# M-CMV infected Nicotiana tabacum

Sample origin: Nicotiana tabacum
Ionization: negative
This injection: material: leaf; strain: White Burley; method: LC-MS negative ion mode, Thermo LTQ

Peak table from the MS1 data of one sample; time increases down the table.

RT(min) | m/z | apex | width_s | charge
3.55 | 329.2 | 9.3e2 | 8 | -
3.56 | 454.7 | 3.4e3 | 3 | -
3.56 | 96.2 | 2.4e3 | 7 | -
3.56 | 251.0 | 1.8e3 | 7 | -
3.56 | 263.2 | 1.5e3 | 2 | -
3.56 | 287.0 | 1.1e3 | 4 | -
3.56 | 536.4 | 1.0e3 | 17 | -
3.56 | 334.4 | 8.3e2 | 8 | -
3.57 | 314.3 | 1.5e3 | 3 | -
3.57 | 542.4 | 1.2e3 | 7 | -
3.57 | 515.4 | 8.9e2 | 8 | -
3.57 | 370.3 | 8.8e2 | 5 | -
3.58 | 243.0 | 3.3e3 | 3 | -
3.58 | 241.1 | 3.2e3 | 3 | -
3.58 | 411.1 | 2.0e3 | 3 | -
3.58 | 369.0 | 1.6e3 | 2 | -
3.58 | 530.9 | 1.1e3 | 3 | -
3.58 | 573.3 | 1.1e3 | 8 | -
3.58 | 503.2 | 9.0e2 | 5 | -
3.58 | 643.2 | 8.4e2 | 8 | -
3.58 | 435.3 | 3.3e3 | 2 | 1
3.58 | 983.2 | 1.8e3 | 5 | -
3.58 | 585.0 | 1.6e3 | 5 | -
3.58 | 731.2 | 1.4e3 | 4 | -
3.58 | 273.0 | 9.3e2 | 5 | -
3.58 | 389.2 | 9.1e2 | 10 | -
3.59 | 341.2 | 6.7e3 | 2 | 1
3.59 | 169.1 | 5.9e3 | 2 | -
3.59 | 507.4 | 2.0e3 | 3 | 1
3.59 | 518.2 | 1.1e3 | 6 | -
3.59 | 519.0 | 1.1e3 | 7 | -
3.59 | 645.4 | 8.4e2 | 9 | -
3.60 | 431.3 | 6.5e3 | 2 | 1
3.60 | 851.3 | 2.2e3 | 6 | -
3.60 | 490.4 | 2.2e3 | 4 | 1
3.60 | 905.1 | 1.7e3 | 3 | 1
3.60 | 517.3 | 1.1e3 | 3 | -
3.60 | 639.2 | 9.2e2 | 4 | -
3.61 | 239.1 | 6.3e3 | 2 | -
3.61 | 299.2 | 5.6e3 | 2 | 1
3.61 | 220.9 | 4.7e3 | 2 | -
3.61 | 535.3 | 1.9e3 | 7 | -
3.61 | 236.4 | 9.9e2 | 9 | -
3.61 | 641.2 | 8.5e2 | 4 | -
3.62 | 454.5 | 3.2e3 | 3 | -
3.62 | 373.3 | 1.5e3 | 3 | -
3.62 | 410.6 | 1.5e3 | 3 | -
3.62 | 984.4 | 1.3e3 | 5 | 1
3.62 | 476.9 | 1.0e3 | 3 | -
3.62 | 609.5 | 8.5e2 | 6 | -
3.62 | 865.5 | 1.0e3 | 6 | -
3.62 | 421.3 | 1.0e3 | 7 | -
3.62 | 194.1 | 8.5e2 | 11 | -
3.63 | 279.2 | 4.8e3 | 2 | -
3.63 | 281.3 | 3.9e3 | 2 | 1
3.63 | 789.2 | 2.0e3 | 2 | -
3.63 | 456.1 | 1.7e3 | 4 | -
3.63 | 399.3 | 1.5e3 | 12 | -
3.63 | 579.2 | 9.8e2 | 8 | -
3.63 | 793.8 | 8.6e2 | 6 | -
3.63 | 312.6 | 8.5e2 | 4 | -
3.64 | 160.4 | 2.8e3 | 3 | -
3.64 | 455.2 | 1.9e3 | 2 | -
3.64 | 479.2 | 1.7e3 | 4 | -
3.64 | 600.5 | 1.4e3 | 6 | -
3.64 | 577.3 | 1.4e3 | 11 | 1
3.64 | 852.4 | 1.2e3 | 5 | -
3.64 | 668.5 | 1.1e3 | 4 | -
3.64 | 512.5 | 9.4e2 | 7 | -
3.64 | 850.7 | 8.6e2 | 4 | -
3.64 | 559.1 | 8.5e2 | 2 | -
3.65 | 228.2 | 6.6e3 | 2 | -
3.65 | 393.3 | 3.5e3 | 2 | 1
3.65 | 215.2 | 3.2e3 | 2 | -
3.65 | 106.2 | 2.9e3 | 24 | -
3.65 | 371.4 | 2.2e3 | 2 | -
3.65 | 520.1 | 2.0e3 | 2 | -
3.65 | 315.3 | 1.8e3 | 5 | -
3.65 | 541.0 | 1.8e3 | 3 | -
3.65 | 510.7 | 1.6e3 | 3 | -
3.65 | 314.3 | 1.4e3 | 5 | -
3.65 | 497.1 | 1.3e3 | 2 | -
3.65 | 493.3 | 1.3e3 | 10 | -
3.65 | 331.3 | 1.2e3 | 3 | -
3.65 | 372.5 | 1.1e3 | 7 | -
3.65 | 494.2 | 9.2e2 | 2 | -
3.66 | 601.0 | 4.2e3 | 3 | -
3.66 | 261.0 | 2.5e3 | 2 | -
3.66 | 566.3 | 8.5e2 | 9 | -
3.66 | 856.8 | 8.5e2 | 6 | -
3.66 | 856.5 | 3.4e3 | 3 | 1
3.66 | 858.9 | 2.9e3 | 2 | -
3.66 | 883.6 | 2.6e3 | 2 | -
3.66 | 461.4 | 2.4e3 | 2 | -
3.66 | 444.5 | 2.3e3 | 3 | -
3.66 | 842.6 | 2.3e3 | 2 | -
3.66 | 467.3 | 2.2e3 | 12 | -
3.66 | 468.4 | 1.6e3 | 4 | -
3.66 | 949.1 | 1.4e3 | 5 | -
3.66 | 742.4 | 1.4e3 | 5 | -
3.66 | 348.4 | 1.2e3 | 4 | -
3.66 | 926.5 | 1.1e3 | 4 | -
3.66 | 469.3 | 1.1e3 | 2 | -
3.66 | 895.3 | 9.6e2 | 7 | -
3.66 | 882.4 | 9.2e2 | 4 | -
3.66 | 874.7 | 8.5e2 | 3 | -
3.66 | 896.9 | 8.5e2 | 3 | -
3.66 | 785.4 | 8.2e2 | 2 | -
3.67 | 343.4 | 3.7e3 | 3 | -
3.67 | 407.4 | 2.9e3 | 2 | -
3.67 | 915.3 | 9.8e2 | 3 | -
3.67 | 578.5 | 8.4e2 | 3 | -
3.68 | 598.1 | 5.4e3 | 3 | 1
3.68 | 499.2 | 2.0e3 | 2 | 1
3.69 | 603.2 | 3.4e3 | 3 | -
3.69 | 542.0 | 3.0e3 | 8 | -
3.69 | 720.4 | 2.1e3 | 2 | 1
3.69 | 446.3 | 1.1e3 | 2 | -
3.69 | 258.5 | 9.7e2 | 1 | -
3.69 | 376.3 | 8.9e2 | 5 | -
3.69 | 400.4 | 8.8e2 | 12 | -
3.69 | 818.5 | 8.4e2 | 3 | -
3.70 | 221.1 | 4.2e3 | 3 | -
3.70 | 851.3 | 3.3e3 | 2 | 1
3.70 | 517.4 | 2.5e3 | 3 | -
3.70 | 819.5 | 2.3e3 | 2 | -
3.70 | 312.2 | 1.7e3 | 2 | -
3.70 | 837.4 | 1.6e3 | 5 | -
3.70 | 997.4 | 1.0e3 | 3 | 1
3.70 | 585.3 | 8.8e2 | 12 | -
3.71 | 565.0 | 2.1e3 | 6 | -
3.71 | 420.4 | 1.8e3 | 2 | -
3.71 | 488.4 | 1.5e3 | 2 | -
3.71 | 593.4 | 1.3e3 | 2 | -
3.71 | 507.4 | 1.1e3 | 4 | -
3.71 | 449.3 | 6.3e3 | 3 | -
3.71 | 594.5 | 1.5e3 | 2 | -
3.71 | 220.4 | 1.0e3 | 7 | -
3.72 | 541.0 | 1.5e3 | 3 | -
3.72 | 595.3 | 1.5e3 | 4 | -
3.72 | 486.5 | 1.1e3 | 3 | -
3.72 | 667.4 | 8.9e2 | 2 | -
3.73 | 463.2 | 6.3e3 | 2 | 1
3.73 | 884.4 | 3.3e3 | 2 | 1
3.73 | 509.4 | 2.9e3 | 2 | 1
3.73 | 435.3 | 1.8e3 | 2 | 1
3.73 | 268.2 | 1.1e3 | 5 | -
3.73 | 838.5 | 8.2e2 | 5 | -
3.74 | 425.2 | 2.5e3 | 3 | -
3.74 | 714.4 | 1.4e3 | 2 | -
3.74 | 252.2 | 9.4e2 | 4 | -
3.74 | 697.3 | 8.1e2 | 7 | -
3.75 | 339.2 | 3.8e3 | 2 | -
3.75 | 267.0 | 1.8e3 | 5 | -
3.75 | 299.1 | 1.5e3 | 2 | -
3.75 | 891.2 | 1.2e3 | 4 | 1
3.75 | 381.4 | 1.2e3 | 3 | -
3.75 | 647.2 | 9.7e2 | 3 | -
3.75 | 403.8 | 9.1e2 | 3 | -
3.75 | 364.5 | 8.8e2 | 3 | -
3.75 | 414.4 | 8.7e2 | 4 | -
3.75 | 491.5 | 8.4e2 | 9 | -
3.75 | 275.1 | 8.3e2 | 5 | -
3.75 | 803.4 | 6.7e3 | 2 | 1
3.75 | 625.3 | 2.2e3 | 2 | 1
3.75 | 371.3 | 1.8e3 | 4 | 1
3.75 | 465.4 | 1.1e3 | 5 | 1
3.75 | 405.3 | 9.0e2 | 3 | -
3.76 | 243.1 | 3.8e3 | 4 | -
3.76 | 595.2 | 2.6e3 | 2 | 1
3.76 | 201.1 | 2.5e3 | 3 | -
3.76 | 563.3 | 1.1e3 | 5 | -
3.77 | 321.2 | 3.6e3 | 2 | 1
3.77 | 703.6 | 1.1e3 | 3 | -
3.77 | 327.2 | 9.9e2 | 5 | -
3.77 | 490.5 | 8.9e2 | 3 | -
3.77 | 316.3 | 8.4e2 | 3 | -
3.78 | 938.2 | 4.8e3 | 2 | 1
3.78 | 424.3 | 3.3e3 | 2 | -
3.78 | 516.6 | 3.0e3 | 3 | -
3.78 | 477.4 | 9.8e2 | 4 | -
3.78 | 655.1 | 9.1e2 | 5 | -
3.78 | 456.6 | 8.7e2 | 4 | -
3.79 | 578.4 | 1.4e3 | 3 | -
3.79 | 426.3 | 1.1e3 | 7 | -
3.79 | 576.5 | 1.1e3 | 6 | -
3.79 | 284.6 | 1.1e3 | 4 | -
3.79 | 293.1 | 1.0e3 | 7 | -
3.79 | 291.2 | 8.9e2 | 6 | -
3.79 | 884.5 | 8.6e2 | 4 | -
3.79 | 622.4 | 8.4e2 | 3 | -
3.79 | 543.6 | 8.4e2 | 6 | -
3.79 | 289.2 | 6.1e3 | 2 | -
3.79 | 387.2 | 2.2e3 | 3 | -
3.79 | 373.0 | 1.7e3 | 3 | -
3.79 | 444.4 | 1.6e3 | 2 | -
3.79 | 487.2 | 1.5e3 | 2 | -
3.79 | 533.3 | 1.4e3 | 2 | -
3.79 | 431.3 | 1.2e3 | 3 | -
3.79 | 437.4 | 9.3e2 | 6 | -
3.80 | 983.1 | 3.9e3 | 2 | 1
3.80 | 852.4 | 3.4e3 | 2 | 1
3.80 | 313.3 | 1.5e3 | 3 | -
3.80 | 428.4 | 1.1e3 | 4 | -
3.80 | 788.5 | 1.0e3 | 4 | -
3.80 | 505.4 | 8.9e2 | 5 | -
3.81 | 819.4 | 7.3e3 | 3 | 1
3.81 | 347.3 | 2.9e3 | 2 | 1
3.81 | 409.2 | 2.9e3 | 3 | -
3.81 | 430.8 | 1.2e3 | 7 | -
3.81 | 453.3 | 1.2e3 | 4 | -
3.82 | 408.8 | 4.4e3 | 4 | -
3.82 | 388.2 | 1.8e3 | 2 | -
3.82 | 386.5 | 1.0e3 | 2 | -
3.82 | 379.1 | 8.8e2 | 8 | -
3.82 | 282.3 | 8.3e2 | 2 | -
3.83 | 417.3 | 2.6e3 | 2 | 1
3.83 | 879.1 | 1.8e3 | 3 | 1
3.83 | 307.2 | 1.4e3 | 7 | -
3.83 | 856.4 | 1.2e3 | 6 | -
3.83 | 319.5 | 1.1e3 | 6 | -
3.83 | 640.9 | 9.9e2 | 3 | -
3.83 | 542.4 | 9.8e2 | 3 | -
3.83 | 439.3 | 9.1e2 | 3 | -
3.83 | 435.4 | 8.9e2 | 4 | -
3.83 | 361.2 | 8.6e2 | 3 | -
3.83 | 403.2 | 8.5e2 | 6 | -
3.83 | 685.4 | 3.6e3 | 2 | 1
3.83 | 411.3 | 2.1e3 | 2 | -
3.83 | 228.3 | 1.9e3 | 8 | -
3.83 | 873.4 | 1.4e3 | 3 | -
3.83 | 377.2 | 1.3e3 | 4 | -
3.83 | 475.3 | 1.2e3 | 4 | -
3.83 | 329.2 | 8.8e2 | 2 | -
3.84 | 339.2 | 6.1e3 | 2 | -
3.84 | 209.1 | 1.5e3 | 4 | -
3.84 | 561.4 | 1.1e3 | 2 | -
3.84 | 643.4 | 9.8e2 | 7 | -
3.84 | 510.2 | 8.3e2 | 3 | -
3.85 | 357.2 | 2.5e3 | 4 | 1
3.85 | 359.1 | 9.1e2 | 3 | -
3.86 | 368.4 | 3.2e3 | 2 | -
3.86 | 412.5 | 2.5e3 | 3 | -
3.86 | 581.5 | 2.1e3 | 2 | -
3.86 | 527.4 | 1.7e3 | 2 | -
3.86 | 488.5 | 1.3e3 | 2 | -
3.86 | 257.2 | 1.1e3 | 4 | -
3.86 | 636.5 | 1.0e3 | 3 | -
3.87 | 343.3 | 2.0e3 | 4 | -
3.87 | 391.3 | 1.8e3 | 2 | 1
3.87 | 313.1 | 1.2e3 | 7 | -
3.87 | 432.2 | 9.8e2 | 2 | -
3.87 | 314.5 | 9.6e2 | 4 | -
3.87 | 740.6 | 8.2e2 | 15 | -
3.87 | 220.1 | 3.4e3 | 2 | -
3.87 | 160.2 | 2.2e3 | 17 | -
3.87 | 301.3 | 2.1e3 | 2 | 1
3.87 | 285.2 | 1.2e3 | 5 | -
3.87 | 510.6 | 9.3e2 | 4 | -
3.87 | 344.4 | 8.5e2 | 10 | -
3.88 | 821.4 | 4.1e3 | 2 | -
3.88 | 647.3 | 1.2e3 | 4 | -
3.88 | 872.8 | 9.6e2 | 2 | -
3.88 | 771.4 | 9.0e2 | 5 | -
3.88 | 350.5 | 8.2e2 | 7 | -
3.89 | 542.9 | 4.7e3 | 2 | -
3.89 | 267.1 | 3.4e3 | 2 | 1
3.89 | 542.2 | 2.9e3 | 4 | -
3.89 | 541.6 | 2.0e3 | 5 | -
3.89 | 174.1 | 1.5e3 | 3 | -
3.89 | 587.1 | 1.4e3 | 1 | -
3.89 | 588.2 | 1.1e3 | 3 | -
3.89 | 871.5 | 8.3e2 | 4 | -
3.90 | 88.1 | 6.5e3 | 30 | -
3.90 | 564.8 | 2.4e3 | 2 | 1
3.90 | 510.9 | 1.7e3 | 4 | 1
3.90 | 312.2 | 1.7e3 | 4 | -
3.90 | 827.4 | 1.6e3 | 2 | 1
3.90 | 541.0 | 1.1e3 | 5 | -
3.90 | 486.5 | 9.1e2 | 6 | -
3.91 | 334.6 | 1.3e3 | 6 | -
3.91 | 231.0 | 9.3e2 | 6 | -
3.91 | 659.4 | 1.6e3 | 3 | -
3.91 | 282.2 | 9.4e2 | 7 | -
3.91 | 335.1 | 9.3e2 | 3 | -
3.91 | 140.0 | 9.0e2 | 25 | -
3.91 | 473.5 | 8.4e2 | 4 | -
3.92 | 445.4 | 1.4e3 | 3 | -
3.92 | 237.0 | 1.3e3 | 14 | -
3.92 | 732.6 | 1.1e3 | 3 | -
3.92 | 659.0 | 9.6e2 | 5 | -
3.92 | 314.2 | 8.2e2 | 11 | -
3.93 | 206.3 | 1.6e3 | 3 | -
3.93 | 733.2 | 1.4e3 | 2 | 1
3.93 | 245.0 | 1.2e3 | 15 | -
3.93 | 582.5 | 1.1e3 | 2 | -
3.93 | 278.1 | 1.1e3 | 6 | -
3.93 | 789.7 | 9.8e2 | 4 | -
3.93 | 576.7 | 9.3e2 | 3 | -
3.93 | 716.4 | 8.7e2 | 5 | -
3.93 | 272.4 | 8.3e2 | 3 | -
3.94 | 279.3 | 2.0e3 | 2 | -
3.94 | 629.1 | 1.8e3 | 4 | 1
3.94 | 471.2 | 1.7e3 | 7 | -
3.94 | 96.2 | 1.6e3 | 6 | -
3.94 | 470.4 | 1.2e3 | 7 | -
3.94 | 627.0 | 9.9e2 | 4 | -
3.94 | 527.4 | 9.8e2 | 4 | -
3.94 | 584.7 | 9.5e2 | 8 | -
3.94 | 600.8 | 9.0e2 | 4 | -
3.94 | 982.4 | 8.9e2 | 5 | -
3.94 | 295.2 | 8.3e2 | 2 | -
3.95 | 424.9 | 4.0e3 | 2 | -
3.95 | 803.1 | 2.7e3 | 2 | 1
3.95 | 340.4 | 1.6e3 | 3 | -
3.95 | 468.3 | 1.3e3 | 3 | -
3.95 | 201.1 | 3.0e3 | 3 | -
3.95 | 463.3 | 2.0e3 | 4 | 1
3.95 | 249.2 | 1.9e3 | 3 | -
3.95 | 413.2 | 1.8e3 | 4 | 1
3.95 | 400.8 | 1.4e3 | 4 | -
3.95 | 429.2 | 1.2e3 | 3 | -
3.95 | 85.1 | 1.1e3 | 14 | -
3.95 | 424.3 | 1.0e3 | 3 | -
3.95 | 516.7 | 9.3e2 | 6 | -
3.95 | 826.4 | 8.3e2 | 10 | -
3.96 | 281.3 | 2.4e3 | 12 | -
3.96 | 342.4 | 1.9e3 | 5 | -
3.96 | 578.5 | 1.5e3 | 4 | -
3.96 | 626.4 | 1.4e3 | 3 | -
3.96 | 565.2 | 1.2e3 | 3 | -
3.96 | 440.5 | 8.5e2 | 12 | -
3.96 | 515.4 | 8.3e2 | 4 | -
3.97 | 517.4 | 3.2e3 | 3 | 1
3.97 | 601.5 | 2.1e3 | 2 | 1
3.97 | 549.3 | 1.4e3 | 1 | 1
3.97 | 300.4 | 1.1e3 | 2 | -
3.97 | 372.3 | 8.7e2 | 3 | -
3.97 | 365.3 | 8.5e2 | 8 | -
3.97 | 612.7 | 8.2e2 | 5 | -
3.98 | 431.2 | 1.4e3 | 3 | -
3.98 | 375.2 | 8.8e2 | 3 | -
3.98 | 537.5 | 8.4e2 | 13 | -
3.99 | 577.7 | 1.3e3 | 4 | -
3.99 | 603.4 | 1.1e3 | 3 | -
3.99 | 885.2 | 1.0e3 | 4 | -
3.99 | 536.6 | 1.0e3 | 2 | -
3.99 | 723.7 | 8.3e2 | 5 | -
4.00 | 841.3 | 3.9e3 | 2 | 1
4.00 | 369.2 | 3.1e3 | 2 | -
4.00 | 409.3 | 2.7e3 | 3 | -
4.00 | 863.3 | 2.1e3 | 2 | -
4.00 | 469.3 | 8.6e2 | 9 | -
4.00 | 489.4 | 4.1e3 | 2 | 1
4.00 | 805.4 | 4.0e3 | 1 | 1
4.00 | 393.3 | 1.6e3 | 4 | -
4.00 | 997.3 | 1.3e3 | 6 | 1
4.00 | 499.0 | 1.3e3 | 8 | -
4.00 | 625.2 | 1.2e3 | 4 | 1
4.00 | 849.5 | 1.0e3 | 12 | 1
4.01 | 563.3 | 4.3e3 | 2 | -
4.01 | 425.2 | 2.6e3 | 4 | 1
4.01 | 264.5 | 2.3e3 | 3 | -
4.01 | 479.4 | 1.8e3 | 3 | -
4.01 | 499.2 | 1.4e3 | 5 | -
4.01 | 541.2 | 1.3e3 | 2 | -
4.01 | 634.5 | 1.2e3 | 5 | -
4.01 | 659.2 | 9.0e2 | 4 | -
4.01 | 224.1 | 8.9e2 | 21 | -
4.02 | 542.9 | 4.7e3 | 3 | 1
4.02 | 228.9 | 3.6e3 | 15 | -
4.02 | 310.1 | 3.3e3 | 2 | -
4.02 | 290.3 | 2.2e3 | 2 | -
4.02 | 389.3 | 1.6e3 | 8 | -
4.02 | 540.4 | 8.7e2 | 13 | -
4.02 | 519.3 | 8.5e2 | 4 | -
4.03 | 889.1 | 2.1e3 | 3 | 1
4.03 | 474.5 | 1.9e3 | 3 | 1
4.03 | 541.6 | 1.8e3 | 2 | -
4.03 | 932.7 | 1.3e3 | 3 | -
4.03 | 461.3 | 1.2e3 | 4 | -
4.03 | 291.3 | 1.2e3 | 3 | -
4.03 | 415.4 | 1.1e3 | 3 | -
4.03 | 645.2 | 9.2e2 | 3 | -
4.03 | 477.2 | 8.6e2 | 7 | -
4.03 | 655.2 | 8.5e2 | 5 | -
4.03 | 576.5 | 8.5e2 | 2 | -
4.03 | 270.3 | 8.2e2 | 15 | -
4.04 | 903.9 | 7.4e3 | 4 | -
4.04 | 277.2 | 2.0e3 | 2 | -
4.04 | 835.3 | 1.9e3 | 3 | -
4.04 | 451.3 | 1.8e3 | 4 | -
4.04 | 763.4 | 1.3e3 | 4 | -
4.04 | 424.8 | 1.0e3 | 4 | -
4.04 | 427.2 | 9.8e2 | 2 | -
4.04 | 406.2 | 9.2e2 | 4 | -
4.04 | 388.7 | 9.0e2 | 10 | -
4.04 | 513.0 | 8.4e2 | 7 | -
4.04 | 353.2 | 8.3e2 | 10 | -
4.04 | 321.1 | 8.2e2 | 4 | -
